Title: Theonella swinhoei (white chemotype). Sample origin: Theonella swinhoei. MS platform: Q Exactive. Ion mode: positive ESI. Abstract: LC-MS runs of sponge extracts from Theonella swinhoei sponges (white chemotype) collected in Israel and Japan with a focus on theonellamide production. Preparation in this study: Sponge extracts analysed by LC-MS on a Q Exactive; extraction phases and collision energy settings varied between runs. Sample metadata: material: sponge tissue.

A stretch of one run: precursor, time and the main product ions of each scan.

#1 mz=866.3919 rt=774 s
184.0900 = 11
459.2173 = 27
519.2389 = 30
520.2423 = 11
535.2719 = 24
561.2836 = 28
562.2899 = 10
589.2734 = 12
620.2988 = 100
621.3063 = 59

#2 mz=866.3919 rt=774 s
184.0906 = 25
459.2156 = 36
519.2394 = 29
535.2675 = 11
561.2821 = 29
595.2927 = 15
620.2983 = 100
621.2979 = 57
622.3003 = 13
651.3135 = 10

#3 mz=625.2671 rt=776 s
127.0325 = 52
184.0894 = 23
185.0979 = 100
465.2297 = 10
493.2605 = 15
523.3349 = 18
538.2579 = 18
582.4083 = 40
583.4099 = 18
584.4143 = 10

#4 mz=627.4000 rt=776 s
60.0815 = 10
127.0327 = 50
184.0901 = 28
185.0980 = 100
186.1013 = 13
523.3341 = 17
524.3395 = 10
538.2549 = 12
582.4074 = 23
583.4098 = 17

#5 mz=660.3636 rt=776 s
60.0815 = 5
89.0603 = 25
184.0727 = 9
231.0430 = 23
233.0424 = 100
234.0486 = 11
235.0424 = 10
251.9108 = 6
277.0315 = 6
582.0761 = 6

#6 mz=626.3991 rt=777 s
127.0328 = 44
184.0901 = 29
185.0981 = 100
186.1010 = 10
465.2286 = 11
493.2589 = 13
523.3347 = 20
538.2552 = 17
582.4061 = 35
583.4111 = 12

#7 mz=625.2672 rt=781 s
60.0815 = 13
127.0327 = 51
184.0904 = 30
185.0981 = 100
186.1024 = 11
493.2648 = 13
523.3355 = 20
538.2562 = 18
582.4091 = 45
583.4097 = 13

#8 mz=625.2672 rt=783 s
60.0816 = 11
127.0327 = 45
184.0898 = 27
185.0983 = 100
493.2621 = 12
523.3356 = 13
538.2573 = 12
582.4074 = 29
583.4109 = 14
584.4124 = 8

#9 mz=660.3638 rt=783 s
71.0863 = 5
89.0604 = 19
92.1134 = 17
184.0730 = 17
231.0424 = 28
233.0426 = 100
234.0478 = 17
235.0432 = 5
277.0331 = 7
568.8694 = 5

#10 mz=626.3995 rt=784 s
60.0816 = 12
127.0328 = 55
184.0903 = 29
185.0982 = 100
465.2277 = 11
493.2626 = 12
523.3353 = 17
538.2594 = 18
582.4081 = 34
583.4120 = 18

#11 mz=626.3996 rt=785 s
60.0816 = 10
127.0326 = 53
184.0902 = 26
185.0982 = 100
186.1024 = 9
507.3423 = 5
523.3331 = 15
582.4095 = 34
583.4142 = 19
584.4116 = 9

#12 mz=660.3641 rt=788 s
89.0600 = 6
92.1127 = 16
173.9690 = 7
184.0724 = 8
231.0438 = 9
233.0426 = 100
234.0458 = 6
235.0434 = 18
277.0328 = 7
302.3238 = 4

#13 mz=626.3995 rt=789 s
60.0817 = 14
127.0327 = 56
184.0904 = 27
185.0982 = 100
465.2280 = 9
523.3353 = 19
538.2560 = 11
539.2602 = 9
582.4091 = 26
583.4105 = 14

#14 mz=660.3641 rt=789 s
71.0862 = 3
89.0602 = 16
184.0738 = 4
231.0431 = 28
232.0435 = 4
233.0425 = 100
234.0479 = 16
235.0437 = 14
277.0316 = 7
651.6182 = 4

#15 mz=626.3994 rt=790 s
60.0816 = 10
127.0326 = 49
184.0901 = 26
185.0981 = 100
186.1028 = 9
493.2648 = 9
523.3343 = 17
538.2545 = 15
582.4071 = 33
583.4113 = 13

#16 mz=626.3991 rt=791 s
60.0816 = 15
127.0326 = 51
184.0899 = 22
185.0982 = 100
186.1014 = 12
507.3392 = 10
523.3345 = 17
524.3387 = 8
582.4068 = 22
583.4151 = 14

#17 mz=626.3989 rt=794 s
60.0816 = 12
127.0327 = 58
184.0905 = 32
185.0982 = 100
186.1020 = 10
523.3340 = 16
524.3386 = 8
538.2596 = 13
582.4078 = 33
583.4084 = 15

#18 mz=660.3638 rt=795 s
89.0605 = 5
118.0954 = 4
124.1123 = 8
173.9689 = 6
184.0730 = 20
231.0432 = 7
233.0424 = 100
234.0470 = 16
235.0411 = 26
277.0322 = 18

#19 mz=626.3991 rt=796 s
127.0327 = 49
184.0900 = 29
185.0982 = 100
465.2298 = 10
493.2610 = 13
523.3348 = 18
524.3385 = 8
538.2573 = 16
582.4075 = 38
583.4108 = 15

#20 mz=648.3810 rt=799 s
92.1123 = 17
104.1072 = 9
164.0002 = 7
184.0736 = 25
191.0486 = 40
192.0564 = 46
561.3134 = 100
562.3129 = 40
563.3238 = 36
576.3593 = 9

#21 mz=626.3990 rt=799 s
60.0814 = 11
127.0326 = 67
184.0903 = 28
185.0980 = 100
186.1014 = 11
523.3349 = 19
524.3385 = 10
582.4084 = 35
583.4124 = 20
584.4164 = 10

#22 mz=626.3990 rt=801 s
60.0816 = 14
127.0327 = 53
184.0903 = 29
185.0981 = 100
186.1017 = 14
523.3345 = 15
524.3373 = 7
538.2603 = 8
582.4063 = 27
583.4083 = 13

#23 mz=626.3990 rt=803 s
60.0816 = 10
127.0327 = 47
184.0903 = 28
185.0982 = 100
186.1015 = 10
493.2649 = 12
523.3348 = 17
538.2566 = 14
582.4078 = 32
583.4117 = 15

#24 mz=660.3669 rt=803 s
89.0603 = 7
173.9697 = 6
184.0734 = 13
231.0434 = 34
232.0491 = 5
233.0423 = 100
234.0475 = 16
235.0422 = 7
277.0328 = 16
453.4000 = 4

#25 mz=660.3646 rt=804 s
60.0816 = 5
86.0971 = 4
89.0603 = 4
184.0735 = 17
231.0440 = 6
233.0425 = 100
234.0464 = 15
235.0429 = 19
277.0324 = 13
639.1846 = 3

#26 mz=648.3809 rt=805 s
164.0014 = 10
184.0735 = 30
191.0487 = 33
192.0566 = 56
546.3250 = 7
561.3129 = 100
562.3177 = 42
563.3217 = 48
564.3259 = 12
605.0067 = 7

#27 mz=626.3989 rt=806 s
60.0816 = 11
127.0327 = 58
184.0901 = 28
185.0981 = 100
186.1015 = 12
507.3386 = 9
523.3326 = 18
582.4094 = 26
583.4072 = 18
584.4167 = 10

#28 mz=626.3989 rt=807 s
60.0816 = 11
127.0327 = 54
184.0902 = 30
185.0981 = 100
186.1014 = 11
523.3358 = 18
538.2578 = 11
582.4085 = 36
583.4117 = 15
584.4146 = 9

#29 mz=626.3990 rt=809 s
60.0816 = 12
127.0327 = 49
184.0901 = 29
185.0983 = 100
186.1027 = 10
493.2615 = 11
523.3350 = 15
538.2565 = 17
582.4077 = 36
583.4099 = 16

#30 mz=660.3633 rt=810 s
60.0816 = 5
89.0602 = 10
184.0729 = 13
231.0434 = 27
232.0472 = 4
233.0424 = 100
234.0474 = 17
235.0428 = 10
277.0321 = 11
632.3628 = 3

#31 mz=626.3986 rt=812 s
60.0815 = 12
127.0326 = 61
184.0903 = 33
185.0981 = 100
186.1016 = 10
507.3416 = 9
523.3345 = 13
582.4064 = 29
583.4103 = 16
584.4139 = 11

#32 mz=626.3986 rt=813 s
60.0815 = 14
127.0327 = 57
184.0902 = 30
185.0981 = 100
186.1018 = 10
465.2258 = 10
523.3351 = 14
538.2571 = 12
582.4074 = 31
583.4119 = 20

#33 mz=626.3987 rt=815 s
60.0816 = 11
127.0327 = 48
184.0903 = 31
185.0981 = 100
465.2293 = 9
493.2632 = 9
523.3344 = 18
538.2582 = 17
582.4078 = 29
583.4117 = 16

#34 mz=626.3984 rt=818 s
60.0816 = 13
127.0327 = 60
184.0903 = 29
185.0982 = 100
186.1018 = 15
523.3339 = 14
524.3371 = 8
582.4083 = 28
583.4099 = 17
584.4142 = 14

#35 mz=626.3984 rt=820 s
60.0816 = 11
127.0327 = 57
184.0902 = 31
185.0981 = 100
186.1030 = 11
523.3337 = 14
524.3376 = 9
582.4080 = 30
583.4092 = 18
584.4160 = 11

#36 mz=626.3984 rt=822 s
60.0816 = 10
127.0327 = 52
184.0901 = 26
185.0981 = 100
186.1021 = 10
523.3353 = 16
538.2565 = 10
582.4072 = 38
583.4103 = 15
584.4162 = 8

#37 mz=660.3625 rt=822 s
60.0816 = 5
89.0604 = 5
104.1075 = 5
184.0736 = 20
231.0434 = 33
233.0426 = 100
234.0478 = 16
235.0430 = 13
275.0322 = 4
277.0330 = 14

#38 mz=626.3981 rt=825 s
60.0815 = 11
127.0326 = 57
184.0901 = 30
185.0980 = 100
186.1019 = 13
507.3417 = 13
523.3353 = 15
582.4072 = 33
583.4088 = 17
584.4149 = 13

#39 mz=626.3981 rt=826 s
60.0816 = 12
127.0326 = 54
184.0902 = 30
185.0981 = 100
186.1019 = 12
523.3345 = 14
524.3367 = 9
582.4067 = 32
583.4113 = 19
584.4168 = 11

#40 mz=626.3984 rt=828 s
60.0815 = 10
127.0327 = 49
184.0901 = 25
185.0981 = 100
186.1027 = 9
493.2639 = 8
523.3345 = 17
538.2557 = 11
582.4077 = 36
583.4108 = 18

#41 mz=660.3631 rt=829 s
60.0816 = 5
86.0972 = 4
89.0604 = 4
92.1134 = 4
184.0732 = 12
231.0427 = 30
233.0423 = 100
234.0476 = 14
235.0426 = 14
277.0323 = 14

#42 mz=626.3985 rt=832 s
60.0817 = 13
127.0327 = 71
184.0902 = 33
185.0981 = 100
186.1022 = 12
507.3408 = 11
523.3346 = 17
582.4081 = 36
583.4105 = 18
584.4224 = 12

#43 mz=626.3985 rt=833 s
60.0816 = 13
127.0326 = 65
184.0901 = 31
185.0981 = 100
186.1015 = 14
507.3397 = 12
523.3346 = 16
582.4071 = 36
583.4093 = 19
584.4136 = 14

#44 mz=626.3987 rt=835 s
60.0816 = 9
127.0327 = 47
184.0901 = 27
185.0981 = 100
186.1022 = 10
523.3345 = 16
538.2560 = 13
582.4087 = 32
583.4111 = 14
584.4155 = 8

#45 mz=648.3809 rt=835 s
92.1049 = 17
148.0067 = 10
164.0016 = 16
184.0731 = 44
191.0490 = 41
192.0568 = 74
545.3134 = 10
561.3107 = 100
562.3160 = 41
563.3254 = 48

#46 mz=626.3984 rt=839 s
60.0816 = 11
127.0326 = 58
184.0903 = 28
185.0981 = 100
186.1021 = 11
523.3344 = 17
538.2580 = 8
582.4072 = 32
583.4108 = 15
584.4181 = 9

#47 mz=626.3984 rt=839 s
60.0816 = 12
127.0326 = 64
184.0900 = 32
185.0980 = 100
186.1018 = 12
507.3393 = 11
523.3345 = 16
582.4058 = 26
583.4108 = 19
584.4138 = 8

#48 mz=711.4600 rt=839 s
135.1171 = 4
149.1325 = 4
184.0731 = 7
437.7723 = 4
513.3395 = 100
514.3436 = 39
577.0117 = 4
709.4477 = 16
709.5573 = 18
711.4609 = 59

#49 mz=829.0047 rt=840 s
184.0737 = 12
365.1533 = 30
383.1631 = 15
389.1907 = 10
424.2253 = 15
433.2227 = 11
495.3288 = 100
496.3323 = 30
717.4539 = 66
718.4580 = 26

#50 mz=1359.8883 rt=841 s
403.7554 = 5
495.3289 = 100
496.3310 = 27
586.2349 = 5
606.7350 = 5
628.9984 = 5
691.4378 = 77
692.4371 = 31
822.4238 = 7
872.7156 = 6

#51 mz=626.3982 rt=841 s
60.0816 = 10
127.0327 = 50
184.0900 = 26
185.0981 = 100
186.1021 = 13
465.2265 = 8
523.3350 = 17
538.2546 = 8
582.4067 = 28
583.4099 = 15

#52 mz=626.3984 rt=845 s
60.0816 = 12
127.0326 = 55
184.0901 = 27
185.0980 = 100
186.1017 = 12
507.3390 = 9
523.3344 = 15
582.4075 = 33
583.4106 = 15
584.4145 = 10

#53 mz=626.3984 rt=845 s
60.0816 = 13
127.0327 = 63
184.0901 = 28
185.0981 = 100
186.1020 = 12
507.3387 = 10
523.3354 = 16
582.4072 = 27
583.4101 = 19
584.4152 = 14

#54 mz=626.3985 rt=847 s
60.0816 = 12
127.0326 = 53
184.0902 = 27
185.0981 = 100
186.1024 = 10
507.3400 = 8
523.3344 = 19
538.2570 = 10
582.4075 = 34
583.4113 = 17

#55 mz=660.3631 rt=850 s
60.0815 = 5
89.0603 = 4
92.1125 = 12
104.1073 = 9
184.0728 = 21
231.0433 = 35
233.0424 = 100
234.0474 = 14
235.0415 = 15
277.0319 = 16

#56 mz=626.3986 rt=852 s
60.0815 = 10
127.0326 = 55
184.0900 = 29
185.0980 = 100
186.1025 = 11
507.3391 = 9
523.3347 = 17
582.4061 = 31
583.4102 = 16
584.4208 = 8

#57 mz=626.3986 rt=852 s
60.0815 = 13
127.0326 = 61
184.0904 = 32
185.0981 = 100
186.1016 = 16
293.1089 = 13
523.3344 = 15
582.4061 = 33
583.4109 = 17
584.4171 = 12

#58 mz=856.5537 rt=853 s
140.0818 = 100
141.0856 = 2
184.0735 = 1
187.0287 = 1
279.0097 = 1
413.5041 = 1
546.4426 = 5
564.4520 = 31
565.4525 = 13
745.0191 = 2

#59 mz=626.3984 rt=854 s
60.0816 = 11
127.0327 = 48
184.0902 = 26
185.0981 = 100
186.1028 = 10
293.1087 = 10
523.3339 = 16
524.3370 = 8
582.4067 = 34
583.4097 = 14

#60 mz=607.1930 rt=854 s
104.1073 = 9
184.0732 = 46
293.1085 = 21
315.0909 = 100
316.0952 = 23
316.3205 = 14
503.3995 = 13
505.4153 = 60
506.4163 = 18
564.4883 = 10

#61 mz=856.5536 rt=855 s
140.0818 = 100
141.0857 = 7
152.0817 = 1
184.0735 = 2
546.4383 = 6
547.4453 = 1
564.4531 = 25
565.4588 = 12
566.4590 = 2

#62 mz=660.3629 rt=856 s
60.0816 = 8
104.1076 = 5
173.9694 = 8
184.0731 = 16
231.0433 = 34
233.0424 = 100
234.0477 = 12
235.0431 = 11
277.0323 = 12
293.1090 = 5

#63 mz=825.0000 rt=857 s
123.1167 = 16
184.0737 = 5
202.1074 = 17
283.2628 = 37
284.1870 = 5
293.1091 = 8
340.3206 = 100
341.3253 = 25
424.2259 = 14
452.2224 = 4

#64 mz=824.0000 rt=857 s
123.1170 = 6
184.0734 = 5
202.1073 = 14
283.2629 = 22
284.1840 = 8
324.2190 = 3
340.3207 = 100
341.3233 = 30
366.3377 = 5
753.2109 = 3

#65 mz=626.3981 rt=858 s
60.0816 = 11
127.0327 = 61
184.0902 = 30
185.0982 = 100
186.1018 = 11
507.3385 = 8
523.3354 = 16
582.4069 = 30
583.4117 = 18
584.4152 = 9

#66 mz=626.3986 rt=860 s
60.0816 = 11
127.0326 = 72
184.0903 = 32
185.0981 = 100
186.1019 = 14
507.3396 = 12
523.3336 = 14
582.4067 = 31
583.4094 = 18
584.4186 = 12

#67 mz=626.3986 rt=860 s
60.0815 = 11
127.0326 = 48
184.0902 = 28
185.0981 = 100
186.1026 = 11
523.3340 = 20
524.3380 = 7
582.4062 = 35
583.4106 = 16
584.4170 = 8

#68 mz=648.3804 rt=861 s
164.0017 = 9
184.0737 = 51
191.0487 = 51
192.0566 = 76
545.3162 = 10
546.3181 = 6
547.3323 = 6
561.3115 = 100
562.3145 = 41
563.3235 = 50

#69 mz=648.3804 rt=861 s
164.0019 = 12
184.0730 = 51
191.0484 = 43
192.0572 = 58
545.3192 = 8
547.3316 = 9
561.3115 = 100
562.3176 = 51
563.3251 = 71
564.3287 = 20

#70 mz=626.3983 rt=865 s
60.0816 = 13
127.0326 = 59
184.0900 = 30
185.0981 = 100
186.1018 = 15
507.3401 = 10
523.3354 = 20
582.4052 = 35
583.4109 = 15
584.4164 = 11

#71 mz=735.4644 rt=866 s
92.1054 = 9
123.0805 = 5
135.0169 = 4
184.0740 = 19
214.0002 = 4
452.3028 = 5
466.5581 = 5
513.3398 = 100
514.3444 = 29
735.4705 = 13

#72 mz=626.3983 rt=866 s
60.0816 = 10
127.0326 = 51
184.0899 = 29
185.0980 = 100
186.1018 = 10
523.3358 = 16
524.3372 = 8
582.4059 = 34
583.4109 = 13
584.4163 = 7

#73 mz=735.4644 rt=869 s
67.0549 = 1
92.1051 = 6
184.0730 = 2
353.2304 = 1
481.3124 = 2
495.3307 = 2
513.3397 = 100
514.3427 = 28
515.3436 = 7
735.4684 = 13

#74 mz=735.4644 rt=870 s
92.1055 = 3
184.0732 = 2
295.1860 = 2
397.2589 = 1
477.1090 = 1
481.3105 = 2
513.3397 = 100
514.3431 = 42
515.3453 = 9
735.4689 = 13

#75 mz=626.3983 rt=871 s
60.0816 = 12
127.0327 = 60
184.0900 = 29
185.0981 = 100
186.1018 = 13
523.3345 = 14
524.3389 = 8
582.4057 = 29
583.4092 = 15
584.4163 = 9

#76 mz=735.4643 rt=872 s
81.0706 = 3
97.9421 = 3
184.0729 = 3
296.2937 = 3
481.3128 = 3
513.3399 = 100
514.3430 = 54
515.3447 = 11
543.4315 = 3
664.8845 = 3

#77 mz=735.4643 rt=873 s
92.1128 = 3
95.0863 = 2
145.0875 = 1
184.0731 = 5
353.2301 = 1
447.2472 = 1
481.3155 = 2
513.3395 = 100
514.3423 = 19
735.4644 = 10

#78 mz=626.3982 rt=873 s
60.0816 = 10
127.0326 = 50
184.0901 = 28
185.0981 = 100
186.1024 = 11
523.3348 = 18
524.3373 = 8
582.4067 = 36
583.4105 = 17
584.4160 = 7

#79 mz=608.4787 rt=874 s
60.0815 = 4
86.0969 = 4
107.0605 = 4
109.0764 = 11
184.0735 = 27
505.4150 = 100
506.4187 = 46
507.4212 = 11
564.4891 = 16
565.4926 = 6

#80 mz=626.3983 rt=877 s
60.0816 = 13
127.0326 = 60
184.0904 = 31
185.0982 = 100
186.1020 = 12
507.3399 = 11
523.3344 = 17
582.4058 = 29
583.4081 = 17
584.4142 = 10

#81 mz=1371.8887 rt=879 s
349.1602 = 6
481.3134 = 100
482.3135 = 25
495.3295 = 90
496.3324 = 18
677.4233 = 56
678.4218 = 31
717.4568 = 59
718.4586 = 24
913.5632 = 7

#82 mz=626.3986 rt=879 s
60.0816 = 8
127.0327 = 51
184.0905 = 29
185.0982 = 100
186.1016 = 6
523.3340 = 18
524.3391 = 6
582.4072 = 32
583.4091 = 14
584.4176 = 6

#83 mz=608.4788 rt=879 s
60.0816 = 4
89.0603 = 1
109.0765 = 9
184.0734 = 13
503.3980 = 2
505.4150 = 100
506.4187 = 42
507.4215 = 6
564.4884 = 20
565.4928 = 9

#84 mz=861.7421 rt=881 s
91.0547 = 22
212.2370 = 24
213.2403 = 3
304.2996 = 100
305.3020 = 26
360.3548 = 2
401.1626 = 2
419.2538 = 2
487.4604 = 2
515.9971 = 2

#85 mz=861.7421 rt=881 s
91.0548 = 15
92.1055 = 10
212.2370 = 20
213.2408 = 3
226.8158 = 2
288.2722 = 3
304.2999 = 100
305.3022 = 21
306.3060 = 3
830.7272 = 3

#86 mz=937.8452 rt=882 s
91.0548 = 28
92.0581 = 1
212.2372 = 22
213.2399 = 3
304.2996 = 100
305.3030 = 22

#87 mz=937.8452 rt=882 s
91.0547 = 28
92.0581 = 2
92.1059 = 3
212.2371 = 25
213.2406 = 5
304.2996 = 100
305.3032 = 26
306.3057 = 2

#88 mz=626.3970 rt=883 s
60.0815 = 14
127.0327 = 59
184.0902 = 28
185.0981 = 100
186.1020 = 13
523.3335 = 15
524.3388 = 7
582.4044 = 29
583.4109 = 16
584.4092 = 10

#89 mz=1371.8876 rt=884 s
393.1881 = 11
481.3133 = 99
482.3169 = 29
495.3288 = 100
496.3333 = 37
677.4243 = 61
678.4260 = 28
717.4531 = 60
718.4593 = 34
719.4550 = 9

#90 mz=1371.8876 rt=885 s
389.1923 = 9
481.3128 = 100
482.3157 = 33
495.3286 = 85
496.3318 = 36
677.4213 = 59
678.4274 = 30
717.4542 = 50
718.4589 = 29
719.4631 = 9

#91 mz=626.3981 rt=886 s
60.0815 = 10
127.0326 = 53
184.0898 = 30
185.0980 = 100
186.1020 = 11
507.3377 = 8
523.3357 = 22
582.4055 = 36
583.4092 = 17
584.4160 = 10

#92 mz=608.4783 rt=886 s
60.0815 = 3
86.0969 = 2
107.0607 = 2
109.0763 = 10
184.0734 = 12
505.4146 = 100
506.4180 = 43
507.4217 = 7
564.4883 = 17
565.4915 = 9

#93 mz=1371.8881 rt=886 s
393.1884 = 11
433.2202 = 11
481.3130 = 100
482.3166 = 26
495.3284 = 98
496.3322 = 24
677.4230 = 71
678.4288 = 25
717.4547 = 68
718.4578 = 31

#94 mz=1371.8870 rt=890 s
389.1932 = 13
393.1870 = 12
481.3135 = 100
482.3167 = 33
495.3289 = 98
496.3325 = 30
677.4233 = 59
678.4269 = 29
717.4540 = 62
718.4578 = 34

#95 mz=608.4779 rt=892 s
60.0815 = 3
107.0609 = 2
109.0763 = 8
184.0734 = 11
503.3994 = 3
505.4152 = 100
506.4184 = 41
507.4210 = 7
564.4882 = 16
565.4922 = 9

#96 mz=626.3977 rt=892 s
60.0816 = 12
127.0327 = 53
184.0903 = 25
185.0981 = 100
186.1030 = 10
523.3356 = 21
524.3392 = 10
582.4055 = 37
583.4105 = 18
584.4171 = 8

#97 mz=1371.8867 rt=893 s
393.1884 = 10
481.3134 = 100
482.3171 = 34
495.3289 = 98
496.3326 = 36
677.4232 = 55
678.4265 = 35
717.4545 = 61
718.4571 = 34
719.4618 = 11

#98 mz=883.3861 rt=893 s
87.8748 = 3
92.1136 = 11
173.0725 = 3
184.0740 = 3
204.8122 = 3
295.9592 = 3
453.1884 = 100
454.1927 = 23
705.2495 = 4
839.8815 = 3

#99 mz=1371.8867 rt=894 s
393.1876 = 10
433.2197 = 10
481.3135 = 100
482.3170 = 24
495.3289 = 98
496.3323 = 27
677.4230 = 67
678.4263 = 27
717.4543 = 70
718.4577 = 31

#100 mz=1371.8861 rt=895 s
481.3135 = 100
482.3168 = 58
495.3287 = 97
496.3324 = 51
677.4232 = 53
678.4271 = 46
679.4275 = 16
717.4545 = 54
718.4578 = 55
719.4604 = 16
